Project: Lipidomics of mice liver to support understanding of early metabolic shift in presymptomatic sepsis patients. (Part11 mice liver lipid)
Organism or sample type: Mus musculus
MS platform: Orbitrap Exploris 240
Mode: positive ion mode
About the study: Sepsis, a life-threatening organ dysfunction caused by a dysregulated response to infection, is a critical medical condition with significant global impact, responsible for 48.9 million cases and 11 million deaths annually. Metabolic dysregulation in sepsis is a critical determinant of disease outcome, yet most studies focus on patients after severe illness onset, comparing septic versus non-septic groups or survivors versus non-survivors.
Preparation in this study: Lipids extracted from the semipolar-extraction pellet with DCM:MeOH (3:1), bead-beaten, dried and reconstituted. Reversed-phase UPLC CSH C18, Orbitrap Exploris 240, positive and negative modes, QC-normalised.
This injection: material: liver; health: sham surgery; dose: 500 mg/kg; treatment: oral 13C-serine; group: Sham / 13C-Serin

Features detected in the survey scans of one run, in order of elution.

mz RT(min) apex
822.754 16.38 2.5e6
973.798 16.38 1.1e6
879.819 16.38 6.4e5
864.802 16.38 4.4e5
540.447 16.38 2.4e5
869.699 16.39 2.7e6
973.298 16.39 3.5e5
745.546 16.39 2.7e5
424.364 16.39 2.6e5
796.739 16.40 1.1e6
258.098 16.40 2.9e5
758.223 16.40 2.6e5
759.901 16.40 2.1e5
716.437 16.40 2.0e5
964.718 16.41 6.3e5
852.797 16.41 6.1e5
914.817 16.41 4.8e5
1015.718 16.41 3.5e5
963.711 16.41 3.3e5
810.602 16.41 2.9e5
227.450 16.41 2.6e5
628.463 16.41 2.6e5
371.101 16.41 2.5e5
1083.702 16.41 2.5e5
733.548 16.41 2.2e5
660.488 16.41 2.2e5
837.290 16.41 2.0e5
720.874 16.41 1.9e5
514.395 16.41 1.9e5
947.730 16.42 1.0e6
203.086 16.42 9.7e5
915.814 16.42 8.0e5
937.700 16.42 5.9e5
888.802 16.42 5.9e5
700.596 16.42 4.3e5
512.416 16.42 3.4e5
941.710 16.42 2.6e5
344.228 16.42 2.6e5
740.219 16.42 2.5e5
496.421 16.42 2.5e5
214.090 16.42 2.1e5
750.556 16.42 2.0e5
723.535 16.43 3.7e5
759.567 16.43 3.2e5
724.536 16.43 3.0e5
992.739 16.43 2.5e5
892.542 16.43 2.4e5
218.699 16.43 2.3e5
973.744 16.44 4.8e5
954.847 16.44 4.2e5
970.877 16.44 3.7e5
730.535 16.44 2.4e5
1174.331 16.45 9.7e5
982.881 16.45 7.9e5
968.864 16.45 4.6e5
1174.830 16.47 2.3e6
931.774 16.47 6.1e5
681.845 16.47 1.9e5
1010.807 16.50 6.6e5
1010.307 16.50 3.3e5
862.786 16.53 5.9e5
810.755 16.53 5.4e5
867.742 16.53 3.7e5
815.710 16.53 3.6e5
866.817 16.53 3.3e5
836.771 16.53 2.9e5
841.726 16.53 2.0e5
883.715 16.53 2.0e5
1211.340 16.56 6.4e5
893.757 16.56 4.4e5
888.802 16.57 7.4e5
705.583 16.57 3.0e5
909.731 16.57 2.5e5
914.817 16.57 2.2e5
1047.317 16.61 2.5e5
982.879 16.63 2.2e5
947.747 16.63 2.1e5
1248.850 16.66 1.3e6
1248.349 16.66 4.8e5
871.715 16.67 1.1e6
855.741 16.68 2.4e6
824.770 16.68 1.6e6
892.833 16.68 1.0e6
880.832 16.68 1.0e6
917.828 16.68 2.8e5
923.746 16.69 2.1e6
944.864 16.69 1.7e6
930.847 16.69 1.7e6
928.832 16.69 1.1e6
829.725 16.69 6.8e5
866.818 16.69 3.8e5
949.756 16.69 3.5e5
984.895 16.70 4.9e5
933.790 16.70 4.2e5
845.700 16.70 3.3e5
1084.326 16.72 1.9e5
1285.859 16.74 8.0e5
1285.359 16.74 2.8e5
838.786 16.81 2.9e5
843.742 16.81 2.0e5
278.893 16.82 2.2e5
894.849 16.83 3.0e5
1322.369 16.83 2.2e5
1338.277 16.86 2.4e6
1333.323 16.86 1.4e6
1354.251 16.86 4.7e5
696.608 16.86 3.3e5
369.352 16.87 1.7e6
675.678 16.87 6.8e5
680.634 16.87 5.7e5
1337.267 16.87 3.1e5
1158.846 16.91 2.0e5
904.833 16.95 5.3e5
909.789 16.95 3.2e5
960.895 16.95 3.0e5
930.848 16.95 2.0e5
852.802 16.96 6.3e5
878.817 16.96 4.3e5
908.864 16.96 3.9e5
857.757 16.96 3.7e5
934.878 16.96 2.7e5
883.773 16.96 2.5e5
880.832 17.21 4.7e5
885.789 17.21 3.3e5
936.895 17.21 2.9e5
908.864 17.45 3.2e5
964.925 17.46 2.0e5
338.342 18.78 2.3e5
371.240 19.82 6.9e5
752.562 19.95 1.9e5
228.105 20.27 9.2e5
721.579 20.56 4.0e5
685.436 20.68 2.2e5
243.942 20.70 2.5e5
294.939 20.79 2.1e5
245.100 20.90 2.2e5
216.923 20.93 4.8e5
556.860 20.98 2.2e5
488.873 20.98 2.2e5
360.363 20.99 1.4e6
420.885 20.99 2.8e5
217.105 20.99 2.4e5
352.898 20.99 2.0e5
226.951 21.01 1.9e6
272.944 21.01 5.4e5
295.957 21.01 5.1e5
408.919 21.01 3.3e5
544.894 21.01 2.3e5
430.914 21.02 9.3e5
498.901 21.02 6.1e5
362.926 21.02 6.1e5
304.895 21.02 2.7e5
440.870 21.02 1.9e5
566.889 21.03 6.1e5
634.876 21.03 4.8e5
702.864 21.03 4.0e5
242.925 21.03 3.2e5
395.411 21.03 3.1e5
770.851 21.03 2.9e5
838.839 21.03 2.0e5
680.869 21.03 1.9e5
628.859 21.03 1.9e5
612.881 21.03 1.9e5
446.888 21.03 1.9e5
288.922 21.04 7.8e5
424.897 21.04 3.1e5
560.871 21.04 2.6e5
492.884 21.04 2.5e5
696.846 21.04 2.1e5
300.895 21.07 2.1e5
758.570 21.43 2.2e5
758.569 21.67 3.0e5
